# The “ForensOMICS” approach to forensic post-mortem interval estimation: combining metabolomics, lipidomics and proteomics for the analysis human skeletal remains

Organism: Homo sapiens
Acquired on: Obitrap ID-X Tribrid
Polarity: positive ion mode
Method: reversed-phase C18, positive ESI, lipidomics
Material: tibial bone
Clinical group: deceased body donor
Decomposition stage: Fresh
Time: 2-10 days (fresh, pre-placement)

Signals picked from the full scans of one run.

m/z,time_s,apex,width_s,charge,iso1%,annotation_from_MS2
650.3971,95,4.1e6,6,2,51,
628.3842,95,3.7e6,6,2,50,
672.4107,95,3.6e6,7,2,59,
606.3708,95,3.1e6,7,2,62,
520.3344,97,2.8e7,5,1,26,
564.3604,97,2.4e7,3,1,28,dodecaethylene glycol; C24H50O13 [M+NH4]+
608.3869,97,2.2e7,3,1,28,C26H58NO14+
652.4132,97,1.7e7,2,1,29,C28H62NO15+
696.4395,97,1.0e7,2,1,36,
648.3819,97,6.7e6,3,1,24,
740.4657,97,5.7e6,2,1,43,
692.4080,97,5.5e6,2,1,29,
736.4345,97,4.9e6,2,1,33,
604.3555,97,4.6e6,3,1,31,
560.3290,97,3.7e6,3,1,25,
784.4913,97,3.6e6,2,1,37,
476.3084,98,2.6e7,5,1,22,
432.2820,99,2.0e7,5,1,18,
371.2293,100,3.3e6,5,1,17,
388.2560,100,1.3e7,5,1,19,
393.2115,100,5.1e6,3,1,21,
437.2374,100,5.0e6,3,1,23,
481.2637,100,4.7e6,3,1,24,
525.2897,100,3.2e6,4,1,24,
788.4809,107,4.8e6,3,1,37,
744.4547,107,4.2e6,5,1,47,C38H66NO13+
832.5068,107,4.2e6,3,1,49,
876.5328,107,3.7e6,3,1,46,
785.5062,107,3.1e6,6,1,42,
741.4807,109,3.0e6,7,2,69,
892.5428,114,3.5e6,4,1,53,
848.5164,115,4.1e6,6,1,56,
804.4906,115,3.9e6,6,1,49,
468.3909,118,3.5e6,8,1,28,
760.4645,118,3.4e6,6,1,54,
512.4171,118,3.3e6,9,1,31,
716.4386,118,3.2e6,5,1,44,
570.4590,122,3.5e6,11,1,29,
422.3858,122,3.0e6,6,1,23,
482.4068,122,4.2e6,9,1,30,
526.4328,123,4.4e6,9,1,30,
898.6115,123,4.4e6,7,1,48,
790.5538,124,3.5e6,7,-,-,
854.5850,125,7.6e6,7,1,55,
459.4902,126,6.4e7,4,1,31,
766.5330,126,1.5e7,4,1,48,
810.5592,126,1.2e7,4,1,42,
702.5018,126,8.9e6,4,1,65,
746.5279,126,5.5e6,6,1,75,
722.5069,127,1.4e7,6,1,44,
658.4755,127,1.2e7,5,1,55,
614.4489,127,1.2e7,6,1,49,
678.4802,129,1.6e7,5,1,39,
570.4225,130,1.1e7,5,1,38,
634.4540,130,9.9e6,6,1,38,C33H64NO10+
526.3963,131,6.9e6,5,-,-,
590.4276,133,8.7e6,4,1,34,
520.3411,133,7.6e6,5,1,32,LPC 18:2; C26H50NO7P [M+H]+
448.2921,133,5.3e6,3,1,25,
546.4015,134,4.6e6,6,1,31,C29H56NO8+
482.3704,134,4.3e6,5,1,31,
502.3756,137,3.6e6,5,1,28,
530.3490,141,1.7e7,4,1,35,
515.5524,141,1.6e7,5,1,34,
508.1899,141,8.3e6,2,1,48,
600.4696,141,4.4e6,2,1,28,
485.2914,141,4.2e6,4,1,30,
556.4431,141,4.0e6,3,1,23,
496.3409,145,1.8e8,5,1,26,
518.3229,145,8.5e6,5,1,26,LPC 16:0; C24H50NO7P [M+Na]+
522.3566,146,8.4e7,6,1,30,LPC 18:1; C26H52NO7P [M+H]+
512.4170,146,5.2e6,3,1,28,
799.5588,146,4.4e6,2,2,77,
777.5457,146,4.3e6,3,2,89,
544.3385,146,3.8e6,5,1,30,C26H52NNaO7P+
733.5199,150,8.1e6,4,2,74,
755.5328,150,5.2e6,7,2,73,
712.5099,150,3.5e6,5,-,-,
468.3910,150,3.0e6,8,1,28,
689.4937,152,1.1e7,5,2,71,
711.5069,152,9.4e6,4,2,89,
480.3466,152,7.2e6,5,1,25,C24H51NO6P+
667.4808,154,7.4e6,7,2,67,
645.4675,154,6.9e6,7,2,76,
510.3570,154,3.2e6,7,1,27,
482.3623,157,1.2e7,6,1,28,C24H53NO6P+
582.2086,157,8.3e6,6,1,52,
623.4541,157,6.7e6,7,2,72,
371.1029,157,5.5e6,5,1,28,
554.1772,157,5.1e6,4,1,43,
508.3776,158,1.4e7,6,1,27,
601.4410,159,6.0e6,6,2,62,
546.4015,159,3.8e6,5,1,32,
360.3122,161,1.1e7,5,1,22,
579.4278,161,4.9e6,8,2,66,
557.4145,163,4.4e6,7,2,58,
535.4013,166,4.5e6,6,2,51,
524.3720,167,1.1e8,6,1,29,LPC 18:0; C26H54NO7P [M+H]+
836.0886,167,3.8e6,7,2,52,
546.3541,167,3.8e6,6,1,26,LPC 18:0; C26H54NO7P [M+Na]+
513.3884,167,3.2e6,7,2,55,
814.0761,169,5.7e6,6,-,-,
835.5873,169,4.8e6,7,-,-,
550.3879,169,3.6e6,6,1,26,LPC 20:1; C28H56NO7P [M+H]+
964.7156,169,3.4e6,4,1,47,C48H102NO17+
791.5613,171,8.6e6,5,2,84,
813.5745,171,6.0e6,7,1,50,
769.5483,172,7.8e6,7,2,84,
482.3257,173,5.2e6,5,1,28,
747.5355,175,1.1e7,7,2,79,
725.5226,177,1.1e7,7,2,82,
681.4960,180,1.6e7,8,2,74,
703.5093,180,1.5e7,7,2,80,
656.2278,180,1.3e7,4,1,61,
628.1962,180,1.2e7,5,1,60,
659.4829,185,1.5e7,6,2,75,
510.3933,185,3.5e6,5,1,26,C26H57NO6P+
637.4697,185,1.4e7,6,2,69,
615.4563,190,1.2e7,8,2,66,
1168.8515,191,5.0e6,3,1,60,
593.4433,192,1.7e7,5,2,64,
1124.8253,192,3.5e6,7,1,61,
571.4300,193,1.1e7,6,2,68,
413.3255,197,3.2e6,5,1,26,
549.4174,198,5.7e6,8,2,61,
527.4043,201,4.3e6,8,2,69,
505.3915,203,4.4e6,7,2,60,
702.2152,212,1.1e7,5,1,62,
730.2466,214,1.0e7,5,1,61,
860.6684,214,4.2e6,5,1,51,
816.6425,219,4.2e6,5,1,51,
776.2339,257,7.9e6,6,1,73,
804.2648,257,6.5e6,5,1,66,
464.3750,270,1.2e7,23,1,29,
419.3174,270,6.0e6,23,1,29,
678.5683,292,5.7e6,4,1,43,C41H72O6 [M+NH4]+
655.4928,292,4.7e6,9,1,44,
850.2524,314,4.3e6,7,1,86,
878.2834,314,3.3e6,6,1,79,
675.5450,317,2.5e7,6,1,41,C37H75N2O6P [M+H]+
670.5629,322,3.4e6,7,1,48,
701.5609,325,1.8e7,6,1,44,C39H78N2O6P+
696.5790,327,5.5e6,10,1,46,
668.5477,329,3.6e6,14,1,47,
431.3533,334,2.8e7,6,1,31,C28H47O3+
476.4113,334,6.5e6,6,1,35,
680.5836,336,5.4e6,7,1,47,
652.5527,339,3.7e6,7,1,48,
531.4090,340,4.4e7,7,1,33,C30H59O5S+
576.4668,340,4.1e7,7,1,35,C32H66NO5S+
553.3911,340,5.1e6,7,1,38,C30H58NaO5S+
678.5680,344,6.1e6,6,1,48,
689.5609,352,1.6e7,6,1,42,
678.5682,358,6.0e6,7,1,44,
719.5715,363,4.5e6,6,1,45,C39H79N2O7P [M+H]+
924.2714,372,3.4e6,6,-,-,
925.2722,372,3.3e6,6,1,86,
447.3849,380,7.1e6,6,1,27,C29H51O3+
703.5766,385,4.9e8,6,1,44,
725.5584,385,1.8e7,7,1,43,
747.5357,388,4.2e6,43,2,74,
729.5925,393,8.7e6,6,1,45,C41H81N2O6P [M+H]+
702.5383,393,3.0e6,24,-,-,
1194.8196,394,7.6e6,6,1,85,
758.5714,401,1.2e7,6,1,49,PC 34:2; C42H80NO8P [M+H]+
637.4701,403,4.5e6,44,-,-,
681.9981,403,3.9e6,42,-,-,
769.5488,403,3.4e6,43,-,-,
510.4898,406,5.0e6,6,1,36,Cer 32:1;O2; C32H63NO3 [M+H]+
492.4794,406,4.0e6,6,1,34,C32H62NO2+
705.5924,409,4.2e7,6,1,43,C39H82N2O6P+
536.5053,414,6.6e6,6,1,40,
518.4948,414,4.2e6,6,1,39,C34H64NO2+
659.4832,416,5.2e6,44,2,66,
703.5094,416,4.7e6,40,2,83,
615.4567,416,4.4e6,42,2,71,
593.4437,416,3.9e6,42,-,-,
726.0244,416,3.8e6,42,-,-,
637.9718,416,3.4e6,42,-,-,
717.5924,417,2.2e7,6,1,46,C40H81N2O6P [M+H]+
998.2905,420,3.3e6,5,1,85,
934.7361,431,5.4e6,7,1,57,
908.7203,431,3.6e6,8,1,61,
962.7664,432,6.3e6,19,1,62,
936.7504,432,5.2e6,9,1,57,
524.5054,435,5.6e6,5,1,34,C33H65NO3 [M+H]+
506.4949,435,4.2e6,4,1,32,C33H64NO2+
989.7861,441,4.0e6,14,1,98,
734.5712,442,1.7e7,6,1,48,
988.7826,444,5.7e6,14,-,-,
960.7516,444,4.7e6,16,1,68,
731.6082,446,6.5e7,5,1,47,C41H84N2O6P+
760.5869,446,2.5e7,5,1,45,C42H82NO8P [M+H]+
757.6236,453,5.3e6,6,1,50,C43H86N2O6P+
972.7872,453,4.8e6,22,1,74,
944.7564,453,4.6e6,22,-,-,
946.7705,453,3.9e6,28,1,49,
783.6393,453,3.2e6,7,1,57,SM 40:3;O2; C45H87N2O6P [M+H]+
809.6549,456,3.0e6,8,1,50,
786.6027,458,8.7e6,6,1,55,C44H85NO8P+
538.5206,464,9.0e7,5,1,38,Cer 34:1;O2; C34H67NO3 [M+H]+
520.5103,464,6.3e7,5,1,39,C34H66NO2+
1076.0336,465,4.3e6,4,1,77,C68H135N2O6+
1098.0154,465,3.2e6,4,1,75,
560.5026,465,8.4e6,6,1,38,
733.6237,466,1.1e7,5,1,46,SM 36:0;O2; C41H85N2O6P [M+H]+
610.1855,466,3.0e6,5,1,48,
594.5106,466,3.6e6,3,1,42,
608.5266,469,8.7e6,6,1,45,
614.4853,469,5.6e6,32,-,-,
966.7946,469,3.0e6,14,1,39,
965.7862,472,5.0e6,6,-,-,
990.7988,473,4.7e6,7,1,60,
680.4817,476,1.8e8,6,1,47,
663.4556,477,2.6e8,6,1,47,
685.4372,477,6.5e6,7,1,45,
634.5422,478,2.1e7,7,1,45,
708.5132,478,1.6e8,9,1,50,
936.7514,478,7.4e6,18,-,-,
736.5447,478,6.0e6,9,1,52,
962.7674,480,2.1e7,10,1,59,
990.7987,480,1.3e7,9,1,65,
967.7223,480,4.8e6,9,1,72,
937.7550,483,4.5e6,18,-,-,
540.5366,483,5.2e6,4,1,39,
946.7721,488,1.4e7,18,1,63,
974.8030,488,1.1e7,16,1,61,
920.7561,488,6.6e6,16,1,57,
951.7275,488,3.5e6,18,1,65,
552.5366,491,3.8e6,4,1,36,Cer 35:1;O2; C35H69NO3 [M+H]+
550.6300,494,4.3e6,5,1,40,
788.6178,496,6.4e6,6,1,57,PC 36:1; C44H86NO8P [M+H]+
958.8079,497,3.5e6,6,1,65,
759.6392,497,3.0e7,5,1,48,C43H87N2O6P [M+H]+
972.7877,498,7.8e6,16,1,59,
944.7564,498,7.2e6,18,1,69,
918.7406,498,4.5e6,18,-,-,
811.6704,500,6.1e7,6,1,53,C47H91N2O6P [M+H]+
967.8009,501,3.9e6,14,-,-,
785.6548,503,2.9e7,6,1,51,C45H90N2O6P+
966.7962,503,6.8e6,15,-,-,
938.7665,503,6.7e6,26,1,58,
964.7825,503,1.0e7,28,1,62,
992.8137,503,7.5e6,14,1,67,
969.7394,503,3.0e6,19,1,56,
816.6734,508,3.0e6,8,1,56,
788.6422,509,3.5e6,7,1,59,
754.6209,512,5.3e6,6,1,53,
575.5049,512,5.4e6,6,1,44,C37H67O4+
615.4959,512,4.5e6,9,1,40,
610.5420,513,2.7e7,6,1,41,
780.6366,513,8.2e6,10,1,53,
808.6666,513,4.4e6,12,1,61,HexCer 42:3;O2; C48H89NO8 [M+H]+
566.5521,515,1.1e7,5,1,40,Cer 36:1;O2; C36H71NO3 [M+H]+
636.5579,516,1.0e8,5,1,42,DG 36:3; C39H70O5 [M+NH4]+
601.5206,516,1.2e7,5,1,49,
641.5132,516,9.1e6,5,1,47,
922.7712,516,8.6e6,23,-,-,
548.5417,516,6.4e6,5,1,37,C36H70NO2+
664.5893,516,1.2e7,5,1,51,
619.5312,516,3.6e6,5,1,38,C39H71O5+
799.6706,517,1.1e7,6,1,59,C46H92N2O6P+
716.6207,517,3.9e6,12,1,46,C45H82NO5+
921.7598,517,3.2e6,25,-,-,
923.7754,517,4.9e6,22,-,-,
949.7910,520,7.9e6,26,-,-,
976.8182,520,5.5e6,25,1,62,
838.6778,520,5.2e6,8,1,63,
896.7550,520,3.3e6,8,-,-,
840.6917,520,3.3e6,12,1,43,
773.6550,520,8.0e6,5,1,50,C44H89N2O6P [M+H]+
806.6520,520,7.1e6,6,1,59,C48H88NO8+
920.7559,521,5.9e6,29,-,-,
866.7087,521,4.3e6,7,1,54,
834.6834,521,3.7e6,7,1,61,
940.7810,521,3.6e6,18,1,66,
948.7872,529,1.4e7,24,-,-,
820.6677,529,3.1e6,4,1,56,
766.6562,533,8.3e6,10,1,51,
738.6265,533,7.4e6,9,1,47,
792.6722,535,1.6e7,10,1,50,
850.7129,535,4.1e6,14,1,50,
764.6418,536,1.5e7,11,1,55,
822.6828,536,4.1e6,12,1,56,
813.6862,538,1.7e8,5,1,53,C47H93N2O6P [M+H]+
848.6985,538,5.6e6,11,1,53,
835.6683,538,6.0e6,5,1,52,C47H93N2NaO6P+
787.6704,540,1.2e8,6,1,52,
809.6531,540,3.6e6,5,1,48,
818.6881,541,9.7e6,10,1,51,
790.6574,543,1.3e7,11,1,57,
756.6362,543,5.0e6,5,1,48,
796.6671,543,3.1e6,12,-,-,
811.6860,544,4.5e6,5,-,-,
794.6520,544,3.4e6,5,1,51,C47H84O8 [M+NH4]+
902.7450,546,6.1e6,16,1,58,
940.7818,546,5.7e6,18,1,57,
876.7293,546,4.0e6,20,1,61,
874.7144,546,3.4e6,21,1,60,
612.5577,549,1.8e7,5,1,42,DG 34:1; C37H70O5 [M+NH4]+
924.7874,549,1.5e7,7,1,54,
577.5206,549,4.9e6,6,-,-,C37H70O5 [M+H-H2O]+
617.5132,549,3.9e6,5,1,39,
548.5054,549,3.2e6,5,1,43,
603.5364,550,1.1e7,5,1,43,C39H71O4+
638.5736,551,5.5e7,6,1,44,DG 36:2; C39H72O5 [M+NH4]+
950.8027,551,1.5e7,15,1,62,
643.5290,551,5.2e6,6,1,58,
754.6571,551,4.9e6,5,1,54,C45H88NO7+
955.7693,551,3.6e6,18,-,-,
782.6523,551,2.4e7,5,1,54,HexCer 40:2;O2; C46H87NO8 [M+H]+
808.6680,551,2.2e7,11,1,54,
928.7601,551,8.4e6,14,1,63,
922.7715,551,8.1e6,19,1,61,
966.7974,551,7.1e6,18,1,65,
949.7910,551,6.5e6,20,-,-,
780.6726,551,5.8e6,10,1,51,
840.6937,551,5.5e6,6,1,57,
666.6051,551,4.2e6,7,1,45,
900.7302,551,4.1e6,18,-,-,
868.7246,551,4.1e6,10,1,59,
918.7408,551,4.0e6,6,1,62,
738.6263,551,3.8e6,10,-,-,
836.6985,552,6.5e6,7,1,57,
926.7459,554,6.3e6,18,1,71,
789.6861,555,5.2e6,5,1,45,C45H93N2O6P [M+H]+
952.8147,556,5.9e6,16,1,49,
959.8114,556,3.3e6,6,-,-,
830.6886,556,3.3e6,10,1,60,
938.7667,557,4.4e6,14,1,61,
752.6415,557,3.1e6,11,1,50,
594.5834,559,5.1e6,5,1,45,
978.8334,559,3.7e6,13,1,67,
801.6859,560,2.6e7,5,1,52,
646.6148,560,1.4e7,5,1,48,Cer 42:3;O2; C42H79NO3 [M+H]+
964.7821,560,5.1e6,22,1,69,
972.7867,560,4.0e6,23,1,67,
628.6042,560,3.7e6,5,1,40,
976.8180,560,3.7e6,22,-,-,
620.5992,563,5.3e6,6,1,48,
954.7779,563,4.5e6,16,-,-,
778.6572,563,3.5e6,12,1,59,
806.6876,564,3.1e6,12,1,54,
740.6420,564,3.5e6,10,1,51,
768.6678,566,5.5e6,10,-,-,
850.7144,567,9.8e6,10,1,63,
879.7483,568,5.6e6,15,-,-,
818.6885,568,3.3e6,12,-,-,
766.6573,570,3.0e7,8,1,52,
878.7435,570,1.1e7,14,-,-,
880.7578,570,3.2e6,13,-,-,
910.7509,570,3.0e6,7,1,74,
792.6729,571,2.5e7,10,1,55,C48H90NO7+
794.6875,571,2.5e7,8,1,50,
876.7301,571,1.9e7,10,1,61,C53H98NO8+
820.7040,571,1.9e7,9,1,60,
905.7641,571,1.2e7,15,-,-,
904.7598,573,2.3e7,15,-,-,
834.7189,576,3.2e6,21,1,62,
902.7456,576,3.0e7,11,1,64,C55H96O8 [M+NH4]+
932.7894,577,1.9e7,14,1,50,C57H106NO8+
964.8190,577,4.4e6,13,-,-,
815.7014,578,1.1e8,5,1,52,C47H95N2O6P [M+H]+
837.6834,578,3.2e6,5,1,41,
928.7612,580,4.6e7,11,1,63,
930.7747,580,3.5e7,14,1,56,
956.7924,580,2.1e7,11,1,63,
958.8056,580,1.7e7,11,1,52,
990.8345,580,5.9e6,9,1,65,
810.6832,580,5.3e6,5,1,56,
861.7380,580,4.4e6,17,-,-,
1018.8655,580,3.4e6,14,1,58,
889.7682,580,3.4e6,13,-,-,
965.8222,580,3.1e6,11,-,-,
952.8175,582,3.5e6,8,1,53,
860.7344,585,7.1e6,17,-,-,
886.7504,585,1.2e7,16,1,57,C55H96O7 [M+NH4]+
913.7694,585,1.1e7,16,1,81,
940.7969,585,9.1e6,13,1,67,
832.7042,585,3.3e6,10,-,-,
640.5891,588,5.3e6,5,1,39,DG 36:1; C39H74O5 [M+NH4]+
912.7661,590,1.7e7,16,-,-,
858.7195,590,4.0e6,11,1,68,
726.6414,590,3.9e6,5,1,52,
983.8297,590,3.2e6,15,-,-,
698.6099,590,3.1e6,5,1,60,C45H80NO4+
1010.8574,591,3.3e6,14,1,54,
817.7169,591,3.0e6,5,1,45,
632.6344,592,5.6e6,5,1,50,
954.7765,592,3.8e6,31,-,-,
648.6305,593,4.0e7,5,1,49,Cer 42:2;O2; C42H81NO3 [M+H]+
630.6200,593,1.1e7,5,1,50,C42H80NO2+
606.6193,595,5.4e6,5,1,46,C40H80NO2+
622.6147,595,2.2e7,5,1,48,Cer 40:1;O2; C40H79NO3 [M+H]+
604.6044,596,7.8e6,5,1,44,C40H78NO2+
878.7461,599,4.7e7,7,1,61,
852.7299,599,9.6e6,11,-,-,
1008.8449,599,6.1e6,12,1,62,
982.8262,599,4.6e6,15,-,-,
938.7812,599,3.8e6,6,1,64,
